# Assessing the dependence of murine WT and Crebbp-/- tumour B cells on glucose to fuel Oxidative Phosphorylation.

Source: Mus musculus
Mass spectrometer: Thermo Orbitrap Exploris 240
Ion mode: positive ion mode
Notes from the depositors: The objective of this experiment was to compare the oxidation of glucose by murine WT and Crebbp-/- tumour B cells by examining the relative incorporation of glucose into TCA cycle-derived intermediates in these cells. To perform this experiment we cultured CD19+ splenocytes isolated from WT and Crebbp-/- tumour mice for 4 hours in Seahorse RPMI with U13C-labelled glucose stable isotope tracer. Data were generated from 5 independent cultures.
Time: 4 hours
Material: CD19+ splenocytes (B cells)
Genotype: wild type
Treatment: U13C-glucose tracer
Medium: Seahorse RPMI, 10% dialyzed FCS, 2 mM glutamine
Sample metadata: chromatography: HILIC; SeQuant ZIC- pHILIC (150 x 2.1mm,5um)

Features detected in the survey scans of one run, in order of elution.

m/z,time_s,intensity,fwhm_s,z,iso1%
122.081,525,3.8e4,25,-,-
399.145,526,5.4e5,25,1,18
406.691,526,1.9e5,34,-,-
582.273,526,1.3e5,35,-,-
137.984,526,4.6e4,25,-,-
325.043,526,4.5e4,12,-,-
114.055,526,4.1e4,166,-,-
343.666,526,4.1e4,23,-,-
377.146,526,4.0e4,18,-,-
193.095,527,1.8e5,39,-,-
866.685,527,4.1e4,7,-,-
168.113,527,4.1e4,55,-,-
240.123,527,4.1e4,48,-,-
335.158,528,7.2e4,29,-,-
191.066,528,4.3e4,6,-,-
866.607,528,3.9e4,8,-,-
614.109,529,1.5e5,9,1,22
202.922,529,4.3e4,22,-,-
405.200,530,5.3e5,35,-,-
241.031,530,1.4e5,13,-,-
290.035,530,1.2e5,28,-,-
256.059,530,8.9e4,25,-,-
613.106,530,8.5e4,8,-,-
619.126,530,6.5e4,10,-,-
625.116,530,4.9e4,6,-,-
263.013,530,4.4e4,9,-,-
631.136,530,4.3e4,8,-,-
164.067,530,3.8e4,31,-,-
608.089,531,1.7e5,8,1,22
212.044,531,9.3e4,6,-,-
630.071,531,6.5e4,8,-,-
636.092,532,7.6e4,8,-,-
212.139,532,4.8e4,18,-,-
194.085,533,6.7e5,10,-,-
139.018,533,1.7e5,40,-,-
241.049,534,1.5e5,8,-,-
275.091,534,1.2e5,29,-,-
122.006,534,6.1e4,27,-,-
296.052,534,4.9e4,27,-,-
263.031,534,4.2e4,8,-,-
208.170,534,3.9e4,91,-,-
406.189,535,4.8e5,34,-,-
97.991,535,2.5e5,37,-,-
397.184,535,2.2e5,32,2,40
128.954,535,1.1e5,22,-,-
274.057,535,8.1e4,23,-,-
356.007,535,4.7e4,27,-,-
251.103,535,4.2e4,72,-,-
123.040,536,1.8e5,39,-,-
291.069,536,1.5e5,29,-,-
512.235,536,8.1e4,21,-,-
96.957,536,8.1e4,25,-,-
162.929,536,7.2e4,25,-,-
166.975,536,6.3e4,28,-,-
503.230,536,6.2e4,11,-,-
322.910,536,4.0e4,25,-,-
472.001,537,5.5e4,8,-,-
450.019,538,1.8e5,8,-,-
289.139,538,4.4e4,59,-,-
433.054,539,2.1e5,17,1,16
455.035,539,5.3e4,8,-,-
239.149,539,4.2e4,277,-,-
316.285,539,4.0e4,48,-,-
428.037,539,7.1e5,21,1,13
252.049,539,5.5e4,18,-,-
397.078,540,7.6e4,6,-,-
421.174,540,7.1e4,40,-,-
219.966,540,7.0e4,7,-,-
375.084,540,6.8e4,6,-,-
207.972,540,5.5e4,8,-,-
453.074,540,5.5e4,7,-,-
345.959,540,4.8e4,6,-,-
262.026,540,4.7e4,6,-,-
263.968,540,4.6e4,7,-,-
185.990,541,2.9e5,9,-,-
516.115,541,1.4e5,7,-,-
241.986,541,1.4e5,8,-,-
205.022,541,1.2e5,8,-,-
391.061,541,6.7e4,8,-,-
203.988,541,4.2e4,6,-,-
538.097,541,4.1e4,6,-,-
327.009,542,2.6e5,8,-,-
221.000,542,1.6e5,8,-,-
569.056,542,1.4e5,10,-,-
656.253,542,1.0e5,8,-,-
342.975,542,9.2e4,5,-,-
657.135,542,5.5e4,5,-,-
710.076,542,5.4e4,7,-,-
348.992,542,5.3e4,6,-,-
323.978,542,5.0e4,8,-,-
616.288,542,3.9e4,31,-,-
194.085,543,9.5e5,16,-,-
375.096,543,2.9e5,8,-,-
466.021,543,2.0e5,6,-,-
511.733,543,1.6e5,31,-,-
468.028,543,7.3e4,6,-,-
326.997,543,6.2e4,6,-,-
212.052,543,6.1e4,12,-,-
446.034,543,5.8e4,5,-,-
179.982,543,5.7e4,7,-,-
362.019,543,4.4e4,4,-,-
305.027,544,7.5e5,7,1,6
164.008,544,7.4e5,8,-,-
424.065,544,6.4e5,7,1,9
446.047,544,3.5e5,7,-,-
343.012,544,3.4e5,7,-,-
565.084,544,2.4e5,5,-,-
494.134,544,2.4e5,7,-,-
364.994,544,2.0e5,7,-,-
488.003,544,1.2e5,5,-,-
635.153,544,1.1e5,5,-,-
320.992,544,1.1e5,6,-,-
587.066,544,9.0e4,4,-,-
607.040,544,7.1e4,4,-,-
386.976,544,5.8e4,6,-,-
126.103,544,5.8e4,31,-,-
706.103,544,5.1e4,4,-,-
554.100,544,4.9e4,6,-,-
347.229,544,4.7e4,7,-,-
240.171,544,4.0e4,43,-,-
483.994,544,3.9e4,4,-,-
220.004,545,3.3e5,9,-,-
212.088,545,2.9e5,22,-,-
431.092,545,1.3e5,8,-,-
262.051,545,8.5e4,5,-,-
207.107,545,4.9e4,11,-,-
212.090,546,3.0e5,14,-,-
559.158,546,1.6e5,4,-,-
422.979,546,1.6e5,5,-,-
283.967,546,1.3e5,6,-,-
545.987,546,1.1e5,5,-,-
444.961,546,9.1e4,6,-,-
143.030,546,7.8e4,10,-,-
406.222,546,6.0e4,12,-,-
212.138,546,5.3e4,14,-,-
299.970,547,1.9e5,4,-,-
639.125,547,1.7e5,4,-,-
401.918,547,1.6e5,3,-,-
473.904,547,7.8e4,4,-,-
199.133,547,4.5e4,152,-,-
331.002,547,3.9e4,62,-,-
379.936,548,3.2e5,5,-,-
502.945,548,1.7e5,5,-,-
457.927,548,9.2e4,5,-,-
359.962,548,3.9e4,4,-,-
459.903,549,7.8e5,7,-,-
481.885,549,2.2e5,7,-,-
599.836,549,1.1e5,7,-,-
557.880,549,7.8e4,7,-,-
655.857,549,6.5e4,5,-,-
443.943,549,4.1e4,7,-,-
697.813,549,3.9e4,7,-,-
240.003,549,3.9e4,6,-,-
337.980,550,5.1e4,4,-,-
435.957,550,5.1e4,5,-,-
519.870,550,4.5e4,8,-,-
120.966,551,6.4e4,28,-,-
588.869,551,6.3e4,9,-,-
671.797,551,5.7e4,20,-,-
116.011,552,1.4e5,10,-,-
98.984,552,1.3e5,8,-,-
653.787,552,1.1e5,12,-,-
409.942,552,9.1e4,10,-,-
490.892,552,8.1e4,10,-,-
620.800,552,5.0e4,8,-,-
710.791,552,4.6e4,18,-,-
433.887,553,7.9e5,17,1,5
400.901,553,1.4e5,13,-,-
507.918,553,9.2e4,10,-,-
612.814,553,7.8e4,17,-,-
703.872,553,4.7e4,8,-,-
213.988,553,4.4e4,9,-,-
531.864,553,2.3e5,18,-,-
196.961,553,2.0e5,10,-,-
414.897,553,1.2e5,21,-,-
392.915,553,1.1e5,10,-,-
294.938,553,8.5e4,9,-,-
476.827,553,7.7e4,30,-,-
605.896,553,7.6e4,10,-,-
226.159,553,4.0e4,148,-,-
514.838,554,2.6e5,19,-,-
629.841,554,1.3e5,20,-,-
556.794,554,1.3e5,19,-,-
418.865,554,7.7e4,15,-,-
311.965,554,6.6e4,10,-,-
353.921,555,2.4e5,27,-,-
658.742,555,1.0e5,13,-,-
557.861,555,4.1e4,22,-,-
186.124,556,3.3e5,61,-,-
415.885,556,5.9e4,23,-,-
336.894,557,6.4e5,27,1,6
654.771,557,2.4e5,23,-,-
218.943,557,8.9e4,21,-,-
454.817,557,6.3e4,22,-,-
438.843,558,8.8e5,22,1,5
573.820,558,1.5e5,20,-,-
540.834,558,1.1e5,20,-,-
578.776,558,1.1e5,30,-,-
416.874,558,4.2e4,7,-,-
610.851,558,4.1e4,23,-,-
194.085,559,5.4e5,7,-,-
414.884,559,3.5e5,38,-,-
626.816,559,7.7e4,26,-,-
634.797,559,6.9e4,20,-,-
430.862,560,3.1e5,41,-,-
528.839,560,1.9e5,34,-,-
627.949,560,1.2e5,29,-,-
175.133,560,4.6e4,44,-,-
460.825,561,1.6e5,24,-,-
536.819,561,8.7e4,25,-,-
256.928,561,4.4e4,43,-,-
811.731,561,3.9e4,19,-,-
447.068,562,1.9e5,8,-,-
558.802,562,4.4e4,38,-,-
631.150,564,6.1e4,6,-,-
324.059,564,4.5e4,11,-,-
649.930,565,9.5e4,23,-,-
493.854,565,4.9e4,31,-,-
732.775,566,5.2e4,20,-,-
74.096,567,1.8e5,69,-,-
676.753,568,9.0e4,28,-,-
648.798,568,6.1e4,29,-,-
498.809,569,7.2e4,32,-,-
436.879,569,6.7e4,32,-,-
358.876,570,3.2e5,35,-,-
338.902,570,9.0e4,36,-,-
396.861,570,7.5e4,35,-,-
554.818,570,5.4e4,33,-,-
460.868,570,4.6e4,30,-,-
698.735,570,4.0e4,33,-,-
112.087,571,9.3e5,18,-,-
570.795,571,8.5e4,33,-,-
332.885,572,9.9e4,50,-,-
550.821,572,6.3e4,40,-,-
416.873,572,6.2e4,37,-,-
534.856,572,4.6e4,31,-,-
405.010,574,1.0e5,8,-,-
590.109,575,1.8e5,8,1,19
478.835,575,1.3e5,39,-,-
595.126,575,7.0e4,9,-,-
595.065,575,5.3e4,8,-,-
236.128,575,4.0e4,211,-,-
668.772,578,4.3e4,28,-,-
212.088,579,2.6e5,32,-,-
436.866,579,1.0e5,40,-,-
527.996,579,6.3e4,44,-,-
194.085,580,6.5e5,22,-,-
357.934,580,1.1e5,53,-,-
543.973,580,5.2e4,37,-,-
472.818,580,4.8e4,38,-,-
212.098,580,5.1e5,5,-,-
569.964,580,5.8e4,29,-,-
278.910,580,5.8e4,28,-,-
500.817,580,5.0e4,36,-,-
175.133,580,4.7e4,46,-,-
622.783,580,4.5e4,8,-,-
373.912,581,1.2e5,47,-,-
332.054,581,1.2e5,93,-,-
418.843,581,7.5e4,26,-,-
452.844,582,1.1e5,42,-,-
364.065,583,7.7e4,11,-,-
456.841,583,6.3e4,35,-,-
452.013,584,1.0e5,87,-,-
489.998,584,7.1e4,46,-,-
300.984,584,6.1e4,82,-,-
549.990,584,4.5e4,56,-,-
422.036,585,1.0e5,15,-,-
316.961,585,4.5e4,73,-,-
427.053,585,4.1e4,18,-,-
426.991,585,3.9e4,20,-,-
641.950,587,4.5e4,39,-,-
458.861,587,4.4e4,36,-,-
316.895,587,4.0e4,46,-,-
458.849,587,3.9e4,72,-,-
212.088,588,2.8e5,38,-,-
380.858,588,1.9e5,50,-,-
360.884,588,4.7e4,47,-,-
242.642,589,3.3e5,10,-,-
240.925,589,1.5e5,62,-,-
591.946,589,5.5e4,70,-,-
262.907,592,1.5e5,116,-,-
243.144,592,8.3e4,8,-,-
543.142,592,4.4e4,117,-,-
206.117,593,9.2e4,76,-,-
379.916,593,5.3e4,56,-,-
271.227,593,4.6e4,28,-,-
725.926,594,4.3e4,23,-,-
415.868,594,4.0e4,50,-,-
194.085,594,7.6e5,13,-,-
118.086,594,7.5e5,15,-,-
149.023,595,4.5e4,196,-,-
354.867,596,7.5e4,74,-,-
570.999,596,5.6e4,37,-,-
719.091,596,4.6e4,31,-,-
101.079,597,3.2e5,342,-,-
183.102,597,6.7e4,66,-,-
118.086,598,6.9e5,8,-,-
513.020,598,1.8e5,34,-,-
535.002,598,4.0e4,29,-,-
194.085,599,7.6e5,7,-,-
529.985,599,1.5e5,37,-,-
508.003,600,6.5e5,33,1,14
617.948,600,1.4e5,17,-,-
618.074,600,1.4e5,30,-,-
705.940,600,9.4e4,14,-,-
212.103,601,2.7e5,6,-,-
706.369,601,1.0e5,27,-,-
259.957,601,5.4e4,66,-,-
705.796,601,4.7e4,17,-,-
198.120,602,3.0e5,80,-,-
529.973,602,7.9e4,26,-,-
199.128,603,1.1e5,44,-,-
618.325,603,7.4e4,9,-,-
226.107,603,5.0e4,167,-,-
313.064,604,7.3e4,8,-,-
134.045,604,5.4e4,8,-,-
404.026,604,5.0e4,17,-,-
291.082,605,1.5e5,7,-,-
706.083,605,1.1e5,36,-,-
194.085,606,7.4e5,9,-,-
318.155,606,3.8e4,111,-,-
198.622,607,7.8e4,24,-,-
823.596,607,5.4e4,21,-,-
617.823,608,1.1e5,26,-,-
706.226,608,9.4e4,12,-,-
238.038,608,7.8e4,7,-,-
617.698,608,5.3e4,12,-,-
212.138,609,5.3e4,53,-,-
186.107,609,4.5e4,276,-,-
179.064,609,4.7e4,152,-,-
445.996,610,4.8e4,120,-,-
275.935,611,1.5e5,88,-,-
618.450,611,5.5e4,12,-,-
823.763,612,4.6e4,19,-,-
206.138,612,4.2e4,17,-,-
212.089,613,3.1e5,43,-,-
613.160,613,1.8e5,8,1,23
185.112,613,9.4e4,17,-,-
706.513,613,5.9e4,36,-,-
635.142,613,4.1e4,5,-,-
290.072,613,4.1e4,66,-,-
194.085,614,7.4e5,4,-,-
300.892,614,9.6e4,108,-,-
240.171,614,3.9e4,52,-,-
559.158,615,3.8e4,70,-,-
220.115,617,5.0e4,12,-,-
256.890,617,4.6e4,84,-,-
225.123,618,4.1e4,109,-,-
136.062,619,1.7e5,108,-,-
329.005,619,1.0e5,375,-,-
618.199,620,1.2e5,37,-,-
354.027,621,6.2e4,9,-,-
212.090,622,2.5e5,16,-,-
452.003,622,5.4e4,11,-,-
385.197,622,4.2e4,205,-,-
262.898,623,6.5e4,14,-,-
318.893,623,4.3e4,13,-,-
423.183,624,2.4e5,295,-,-
142.939,624,9.9e4,12,-,-
277.199,624,9.2e4,346,-,-
710.651,624,6.0e4,4,-,-
154.044,624,4.4e4,291,-,-
194.085,625,8.1e5,14,-,-
118.086,625,7.0e5,31,-,-
714.726,625,7.0e4,13,-,-
240.123,626,3.9e4,114,-,-
388.197,627,6.1e4,122,-,-
410.032,629,9.9e4,69,-,-
706.513,631,4.3e4,10,-,-
203.150,632,2.1e5,11,-,-
194.085,634,7.2e5,6,-,-
621.570,634,1.9e5,23,-,-
175.133,634,5.0e4,48,-,-
710.794,635,4.2e4,14,-,-
710.221,636,3.8e5,30,-,-
714.559,636,9.6e4,13,-,-
194.085,637,7.3e5,7,-,-
714.393,637,4.0e4,21,-,-
779.338,638,6.1e4,5,-,-
779.519,638,6.0e4,10,-,-
281.939,639,4.8e4,104,-,-
709.648,640,1.5e5,42,-,-
444.032,640,8.6e4,22,-,-
502.002,640,7.4e4,31,-,-
621.069,640,6.7e4,8,-,-
715.061,640,4.9e4,11,-,-
118.086,643,6.6e5,15,-,-
827.755,643,8.5e4,5,-,-
828.090,644,2.2e5,45,3,79
212.090,645,2.1e5,14,-,-
779.884,645,4.1e4,8,-,-
710.078,645,4.0e5,40,-,-
212.137,645,4.9e4,33,-,-
709.935,646,4.2e5,54,-,-
473.995,646,4.3e4,115,-,-
194.085,647,7.9e5,16,-,-
164.128,647,4.0e5,14,1,8
709.792,647,3.5e5,48,1,12
710.365,647,2.4e5,39,-,-
218.984,647,2.1e5,197,-,-
